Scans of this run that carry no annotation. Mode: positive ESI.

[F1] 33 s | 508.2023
strong, over 50% at m/z 166.086	120.080.
medium, 10 to 50% at m/z 167.087.
weak, up to 10% at m/z 149.057	121.083	167.035	182.081	131.049	163.037	133.059	156.077	147.076	345.055	103.054	317.072.

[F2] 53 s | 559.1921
strong, over 50% at m/z 188.070.
medium, 10 to 50% at m/z 205.097	189.073	146.059.
weak, up to 10% at m/z 206.100	159.091	144.080	132.080	163.038	147.063.

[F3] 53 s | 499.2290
strong, over 50% at m/z 188.070.
medium, 10 to 50% at m/z 205.096	146.060	189.074.
weak, up to 10% at m/z 159.091	144.081	206.100	132.080	147.067.

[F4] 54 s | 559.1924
strong, over 50% at m/z 188.070.
medium, 10 to 50% at m/z 205.097	189.073	146.060.
weak, up to 10% at m/z 159.091	206.099	144.080	132.081	163.039	147.063	190.076.

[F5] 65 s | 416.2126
strong, over 50% at m/z 207.149	190.122.
medium, 10 to 50% at m/z 208.150	191.125	145.048.
weak, up to 10% at m/z 143.120	152.056	317.068	127.039	109.029.

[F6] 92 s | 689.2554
strong, over 50% at m/z 217.096	144.080.
medium, 10 to 50% at m/z 218.099	145.084.
weak, up to 10% at m/z 307.080	308.085	147.044	171.092	188.069	139.040	219.099	167.032	173.108	293.100.

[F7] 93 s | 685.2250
strong, over 50% at m/z 217.096	144.080	307.080.
weak, up to 10% at m/z 167.035	218.101	139.036	308.086	145.084	141.054	234.121	147.040	181.050	173.109	622.028	468.783.

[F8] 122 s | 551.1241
strong, over 50% at m/z 163.038.
medium, 10 to 50% at m/z 429.071	411.059.
weak, up to 10% at m/z 164.042	273.027	135.043	231.017	405.068	145.028	430.076	374.074	249.025	393.051	447.077	359.065	412.063	375.034	387.055	365.058	267.038	369.049	423.080	143.002	218.993	255.022	341.055	117.031	361.042	349.064	394.051	363.059	169.017.

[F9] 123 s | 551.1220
strong, over 50% at m/z 163.038.
medium, 10 to 50% at m/z 411.060	429.070	164.042.
weak, up to 10% at m/z 135.044	273.025	393.049	145.028	374.077	405.073	231.013	255.017	387.060	349.056	323.044	187.028	447.083	412.065	195.089	267.039	361.042	249.026	365.049	430.073	185.010	213.004	237.006	369.052	423.081	367.061	351.046	317.053	413.060	291.041	406.076	117.032.

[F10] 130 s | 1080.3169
strong, over 50% at m/z 163.038.
medium, 10 to 50% at m/z 355.102	377.084.
weak, up to 10% at m/z 164.041	356.105	747.143	378.088	357.107	374.074	551.122.

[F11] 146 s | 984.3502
strong, over 50% at m/z 177.053	160.096.
medium, 10 to 50% at m/z 142.085	322.148	984.353	339.106.
weak, up to 10% at m/z 178.057	161.099	125.059	321.096	501.159	323.151	340.110	145.027	304.136	143.088	195.067	484.202	502.164	822.300	322.103	145.047	286.125	116.071	966.346.

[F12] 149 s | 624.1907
strong, over 50% at m/z 622.027	177.054.
medium, 10 to 50% at m/z 540.005	145.028.
weak, up to 10% at m/z 178.057	124.038	321.096	477.987	558.015	475.991	393.968	413.977	415.970	455.986	117.033	331.953	339.107	146.031	541.003.

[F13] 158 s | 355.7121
strong, over 50% at m/z 163.038.
medium, 10 to 50% at m/z 135.043	145.028	110.070.
weak, up to 10% at m/z 164.041	193.107	117.033	156.076	269.104	129.101	146.031	308.119	177.052	320.114	104.055	136.051	241.111	130.043	147.072	270.110	136.075	148.085	166.046	197.089	70.068	84.046	328.148.

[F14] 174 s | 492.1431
strong, over 50% at m/z 147.043.
medium, 10 to 50% at m/z 293.100	332.074.
weak, up to 10% at m/z 148.046	207.064	294.103	111.044	175.037	213.089	409.079	165.052	119.048	124.039	333.076	169.048	427.088	83.049	187.074	173.060	215.068	451.090	129.054.

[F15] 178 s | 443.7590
strong, over 50% at m/z 177.053.
medium, 10 to 50% at m/z 145.027	178.057.
weak, up to 10% at m/z 149.058	117.032	146.029	141.016	156.075	129.101	201.121.

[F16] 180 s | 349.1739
strong, over 50% at m/z 167.032	222.111.
medium, 10 to 50% at m/z 293.184	123.044	165.053.
weak, up to 10% at m/z 168.034	223.115	294.193	181.051	157.046	129.101	110.072	137.062	120.079	169.035	86.096	112.111	182.050	139.038	130.064	136.076	166.058.

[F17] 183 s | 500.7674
strong, over 50% at m/z 177.053.
medium, 10 to 50% at m/z 323.110	159.090	145.027.
weak, up to 10% at m/z 170.058	157.132	178.056	243.099	130.065	160.093	175.117	129.101	324.114	244.105	400.191	86.096	229.092	132.079	317.063	158.092	111.043	400.696	287.090	186.086	137.057	303.048	129.061	371.200	147.043	199.082	428.224	300.161	314.181	227.080	136.078	203.069.

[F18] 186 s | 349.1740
strong, over 50% at m/z 167.033	222.111.
medium, 10 to 50% at m/z 123.043	293.184	165.053.
weak, up to 10% at m/z 168.036	223.115	112.110	157.048	136.075	84.081	129.137	124.045	137.060	294.190	169.036	95.087	163.035	111.045	166.057	86.096	120.081.

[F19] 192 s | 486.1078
strong, over 50% at m/z 317.064.
medium, 10 to 50% at m/z 147.043	318.068.
weak, up to 10% at m/z 302.036	129.101	295.044	167.033	235.026	253.033	319.066	185.007	350.058	303.052	391.029	157.092	349.053	155.138	110.068.

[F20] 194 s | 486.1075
strong, over 50% at m/z 317.062.
medium, 10 to 50% at m/z 147.042	318.070.
weak, up to 10% at m/z 129.103	110.070	321.059	203.019	257.031	295.045	303.049	185.011	302.042	253.037	349.055	239.018	199.179	155.028	173.130	227.175	120.079	147.077	169.129	271.046	170.997	84.080	86.097	281.032.

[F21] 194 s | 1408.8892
strong, over 50% at m/z 317.063	933.259.
medium, 10 to 50% at m/z 771.208	479.116	934.263	318.066	772.212	935.266.
weak, up to 10% at m/z 480.119	773.215	936.267	319.068	481.122.

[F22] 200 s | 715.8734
strong, over 50% at m/z 157.132.
medium, 10 to 50% at m/z 185.126	243.106	172.070	356.191	314.144	86.096	677.368	299.168	715.873	313.148	399.231	382.206	623.814	707.868	183.149	311.166.
weak, up to 10% at m/z 300.127	158.137	129.065	189.096	129.102	707.367	300.166	427.233	614.812	228.131	513.273	678.371	624.314	215.111	530.298	229.091	147.046	331.079	255.109.

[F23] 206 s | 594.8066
strong, over 50% at m/z 287.052.
medium, 10 to 50% at m/z 288.055.
weak, up to 10% at m/z 486.249	129.101	594.805	85.028	120.080	539.250	486.751	425.210	129.053	86.096	540.255	183.147	209.090	226.114	450.260	70.067	522.219	376.186	227.108	542.790	289.059	590.554.

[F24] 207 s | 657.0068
strong, over 50% at m/z 323.088	201.054.
medium, 10 to 50% at m/z 486.150	129.100	324.091	147.041	492.195	458.158	657.002	362.096	493.204	167.031.
weak, up to 10% at m/z 237.125	137.058	352.117	171.150	325.094	474.171	459.160	487.153	338.135	355.116	136.072	133.061	291.065	148.046	162.051	636.317	652.004	159.089	429.204	621.214	271.144	147.076	607.821	175.118.

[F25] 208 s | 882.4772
strong, over 50% at m/z 882.477.
weak, up to 10% at m/z 866.482.

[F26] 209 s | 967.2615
strong, over 50% at m/z 293.098	147.042.
medium, 10 to 50% at m/z 167.032	185.042	275.088	317.062	294.101.
weak, up to 10% at m/z 148.045	318.064	177.052	479.115	323.109	257.077	111.043	169.047	231.099	276.090	168.035	455.153	801.215	480.118	331.079	186.045	213.088	141.054	295.106	933.257	319.073	215.069	187.073	771.211	149.047	201.053	309.090	329.084	803.228.

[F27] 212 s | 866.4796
strong, over 50% at m/z 866.481.

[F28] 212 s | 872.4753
strong, over 50% at m/z 868.486	872.476	869.491.
medium, 10 to 50% at m/z 129.100	870.492	570.319	185.163.
weak, up to 10% at m/z 147.074	456.275	246.142	502.294	799.444	766.401	766.903	736.390	358.170	799.944	213.156	863.970	750.407	749.912	800.453	326.165	228.131	374.199	849.475	864.469	244.126	571.322	737.391	200.138	485.230	767.403	693.368	356.190	590.322.

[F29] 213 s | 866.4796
strong, over 50% at m/z 866.480.

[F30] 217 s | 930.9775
strong, over 50% at m/z 317.061	930.976.
medium, 10 to 50% at m/z 616.322	479.111	771.204	318.064	617.326	299.131.
weak, up to 10% at m/z 821.915	822.420	245.124	147.042	217.129	219.130	398.199	380.188	212.099	293.097	772.202	865.936	346.171	415.183	808.422	562.241	807.917	865.430	822.922	281.119	618.328	866.433	857.435	120.077	813.408	772.378	812.904	485.224.

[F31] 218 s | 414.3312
strong, over 50% at m/z 414.331.
medium, 10 to 50% at m/z 396.321.
weak, up to 10% at m/z 397.324	398.328.

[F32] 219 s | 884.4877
strong, over 50% at m/z 884.487.
weak, up to 10% at m/z 882.467	453.170	881.497.

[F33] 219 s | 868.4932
strong, over 50% at m/z 868.493.
weak, up to 10% at m/z 866.476.

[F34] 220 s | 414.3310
strong, over 50% at m/z 414.330.
medium, 10 to 50% at m/z 396.320	120.079.
weak, up to 10% at m/z 397.326	398.337	412.314	219.146	145.098	173.092	187.110	86.094	166.081	399.333	72.080	143.113	121.078	84.081	129.103.

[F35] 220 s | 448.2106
strong, over 50% at m/z 163.108.
medium, 10 to 50% at m/z 191.103	145.098	187.106	416.346	233.113	215.104	414.331	173.094	147.116	205.117	445.742	446.321	143.067	125.059.
weak, up to 10% at m/z 159.113	164.113	129.096	121.061	151.072	209.116	107.084	417.351	415.337	105.067	127.037	136.078	188.114	163.068	197.095	146.100	174.100	396.318	216.115	234.112	84.081.

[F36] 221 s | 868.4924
strong, over 50% at m/z 868.493.

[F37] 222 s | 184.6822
strong, over 50% at m/z 100.111.
medium, 10 to 50% at m/z 126.125	84.080.
weak, up to 10% at m/z 127.128.

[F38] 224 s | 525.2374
strong, over 50% at m/z 136.073.
medium, 10 to 50% at m/z 181.094	273.118	146.057	492.248	209.088	207.061	188.067.
weak, up to 10% at m/z 361.192	137.075	344.164	159.088	70.066	182.097	303.140	112.085	274.120	493.250	318.140	147.061	301.116	175.036	245.122	175.116	119.046	84.044	457.214	130.062	129.101	345.170	397.189	398.333	189.069	205.093	362.196	474.234.

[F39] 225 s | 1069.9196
strong, over 50% at m/z 1069.919	563.212.
medium, 10 to 50% at m/z 377.151	110.069	448.187	349.156	564.216	1065.667	159.088	1051.162	1026.395	324.124	1065.912.
weak, up to 10% at m/z 1050.908	883.454	130.063	1065.164	435.216	175.104	120.078	1051.663	429.295	378.155	1051.409	1065.411	886.469	885.464	1049.465	1026.641	1026.898	420.191	884.462	1066.168	318.138	1066.414	212.098.

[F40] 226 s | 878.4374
strong, over 50% at m/z 878.438.
weak, up to 10% at m/z 230.108.

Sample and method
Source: Solanum tuberosum
MS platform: maXis
Study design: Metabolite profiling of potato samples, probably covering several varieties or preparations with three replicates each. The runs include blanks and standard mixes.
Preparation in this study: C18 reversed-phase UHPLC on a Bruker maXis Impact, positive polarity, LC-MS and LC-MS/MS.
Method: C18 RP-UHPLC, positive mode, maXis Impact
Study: Food potato 2018
Tags: Food, potato
Repository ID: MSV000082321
